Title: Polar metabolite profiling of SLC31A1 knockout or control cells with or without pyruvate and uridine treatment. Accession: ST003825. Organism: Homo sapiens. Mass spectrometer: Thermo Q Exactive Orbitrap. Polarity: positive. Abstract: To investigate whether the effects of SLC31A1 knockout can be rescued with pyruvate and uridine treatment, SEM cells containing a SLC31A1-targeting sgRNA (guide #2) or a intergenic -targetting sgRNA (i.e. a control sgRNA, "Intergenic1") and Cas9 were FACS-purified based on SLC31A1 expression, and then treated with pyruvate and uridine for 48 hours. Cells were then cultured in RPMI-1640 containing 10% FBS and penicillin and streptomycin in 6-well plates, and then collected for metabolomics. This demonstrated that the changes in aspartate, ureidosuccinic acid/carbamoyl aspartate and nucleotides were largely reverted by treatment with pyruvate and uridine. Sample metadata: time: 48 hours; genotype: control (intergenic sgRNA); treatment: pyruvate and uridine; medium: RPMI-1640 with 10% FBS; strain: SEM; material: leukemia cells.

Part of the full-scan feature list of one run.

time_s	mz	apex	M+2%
587	320.060	1.0e6	-
587	294.081	5.7e5	-
588	83.060	6.7e5	-
588	611.097	5.4e5	-
590	120.065	1.0e6	-
590	855.057	7.0e5	14
590	450.017	6.5e5	-
591	428.035	2.2e7	2
591	491.032	4.9e5	16
593	230.066	7.0e6	1
593	136.062	1.5e6	-
593	325.042	1.5e6	-
593	320.107	1.4e6	-
594	166.071	6.4e7	1
594	125.000	9.0e5	-
594	83.060	7.9e5	-
594	210.061	7.8e5	-
596	608.088	6.0e6	5
596	74.096	1.4e6	-
596	138.055	9.3e5	-
596	625.110	9.1e5	-
596	189.196	4.0e5	-
597	204.086	1.7e6	-
600	293.097	4.0e6	2
603	275.087	2.2e6	-
603	360.112	1.0e6	-
605	291.082	6.6e5	-
606	83.060	7.0e5	-
608	231.097	5.1e5	-
608	337.087	4.2e5	-
609	365.067	7.4e5	-
609	248.076	5.1e5	-
611	277.139	6.2e5	-
621	324.058	1.0e6	-
624	266.087	4.1e5	-
626	347.071	1.2e6	-
632	347.057	4.1e5	-
634	342.102	9.4e5	-
635	340.086	1.7e6	3
635	393.101	9.6e5	-
637	249.060	5.3e5	-
638	231.011	7.3e5	-
638	442.062	4.7e5	-
640	226.056	8.9e5	8
643	365.081	4.5e6	2
643	330.102	4.1e5	-
643	335.058	4.0e5	-
644	210.061	2.9e6	-
646	584.087	2.1e6	5
649	382.077	7.5e5	-
650	405.008	6.8e6	3
650	422.035	6.4e6	3
650	426.989	8.4e5	-
656	364.064	1.3e6	-
656	291.129	6.9e5	-
659	470.112	6.2e5	-
661	148.060	2.5e6	-
661	130.050	2.5e6	-
661	147.076	9.8e5	-
661	249.108	9.4e5	-
661	165.087	9.0e5	-
661	185.092	8.3e5	-
661	231.097	8.0e5	-
661	132.065	6.1e5	-
661	258.110	4.8e5	-
661	247.092	4.7e5	-
664	360.113	1.5e6	17
664	365.068	8.1e5	-
664	307.065	7.7e5	-
665	305.097	1.2e6	-
669	277.102	5.6e5	-
672	404.024	3.4e6	2
682	364.097	1.4e6	-
687	164.067	1.0e6	15
687	123.040	6.5e5	18
687	195.025	6.0e5	-
688	307.076	7.2e5	-
688	366.065	6.5e5	-
692	180.087	4.4e5	-
695	322.076	9.1e5	-
701	184.108	1.1e6	-
702	201.039	7.7e5	-
705	364.098	1.2e6	-
708	444.030	2.6e6	2
710	307.076	5.0e5	-
713	709.929	4.2e5	-
713	188.176	4.2e5	-
719	361.039	8.5e5	-
719	378.065	5.5e5	-
719	383.021	4.2e5	-
727	400.087	6.8e5	-
728	480.097	5.1e5	-
733	402.086	5.5e5	-
750	133.097	5.5e5	-
762	366.065	8.8e5	3
762	371.020	4.5e5	-
799	101.071	1.6e6	-
801	322.076	7.0e6	2
801	344.057	4.7e6	3
801	367.133	1.1e6	3
801	360.032	6.9e5	-
801	665.126	6.8e5	8
801	304.065	6.6e5	-
815	130.086	5.7e5	-
815	147.113	4.2e5	4
818	155.127	1.9e6	-
818	137.103	9.0e5	-
836	175.119	2.3e7	-
846	176.116	5.6e5	-
846	158.092	4.7e5	-
847	175.119	4.1e7	-
847	185.127	1.2e7	-
847	184.124	5.7e5	-
847	197.101	4.8e5	-
942	74.096	9.8e5	-
970	164.067	4.6e5	-
980	176.103	7.4e5	-
1008	164.103	6.2e5	-
1015	165.087	1.1e6	-
1038	165.087	4.3e6	-
1044	74.096	1.0e6	-
1055	171.149	8.3e5	-
1061	128.953	1.9e8	-
1064	130.958	1.7e6	-
1066	74.096	1.0e6	-
1067	128.948	2.4e6	-
1070	128.953	3.0e8	-
1070	553.814	6.1e5	-
1070	169.980	5.9e5	-
1071	318.899	1.5e7	2
1071	800.806	2.3e6	-
1071	610.860	1.7e6	-
1071	694.841	1.5e6	-
1071	623.824	4.7e5	-
1073	168.946	3.9e7	-
1073	402.880	9.9e6	-
1073	296.917	8.2e6	-
1073	486.863	5.9e6	-
1073	464.881	5.8e6	-
1073	570.844	5.0e6	6
1073	526.883	4.3e6	6
1073	380.898	4.2e6	-
1073	592.827	4.1e6	-
1073	530.828	4.1e6	-
1073	632.843	3.9e6	-
1073	252.928	3.9e6	-
1073	548.866	3.9e6	-
1073	716.824	3.3e6	-
1073	275.913	2.2e6	-
1073	822.789	2.2e6	-
1073	128.960	1.5e6	-
1073	990.753	1.3e6	-
1073	381.876	1.3e6	-
1073	128.915	1.0e6	-
1073	895.779	8.8e5	-
1073	769.803	8.5e5	-
1073	864.776	8.3e5	-
1073	382.877	7.4e5	-
1073	696.814	6.7e5	-
1073	875.768	6.4e5	-
1073	758.812	6.4e5	-
1073	791.786	5.6e5	-
1073	634.815	4.7e5	-
1073	541.820	4.7e5	-
1073	862.803	4.2e5	-
1073	106.971	4.1e5	-
1073	946.784	4.0e5	-
1074	234.917	1.0e8	-
1074	446.845	2.0e7	-
1074	424.863	9.7e6	-
1074	552.811	9.0e6	-
1074	129.957	3.9e6	-
1074	614.805	3.8e6	3
1074	658.771	3.0e6	-
1074	738.807	2.4e6	-
1074	884.787	2.1e6	-
1074	128.949	1.9e6	-
1074	720.770	1.8e6	-
1074	968.769	1.5e6	-
1074	276.914	1.5e6	-
1074	760.785	1.4e6	-
1074	128.992	1.2e6	-
1074	844.766	1.0e6	-
1074	698.760	9.9e5	-
1074	780.795	9.4e5	-
1074	778.822	9.0e5	-
1074	128.961	7.8e5	-
1074	749.794	7.4e5	-
1074	853.785	7.0e5	-
1074	665.817	6.8e5	-
1074	128.943	6.7e5	-
1074	833.780	6.5e5	-
1074	948.757	6.4e5	-
1074	149.023	5.6e5	-
1074	316.919	5.3e5	-
1074	932.699	5.2e5	-
1074	709.778	5.0e5	-
1074	979.760	4.9e5	-
1074	917.762	4.7e5	-
1074	687.795	4.1e5	-
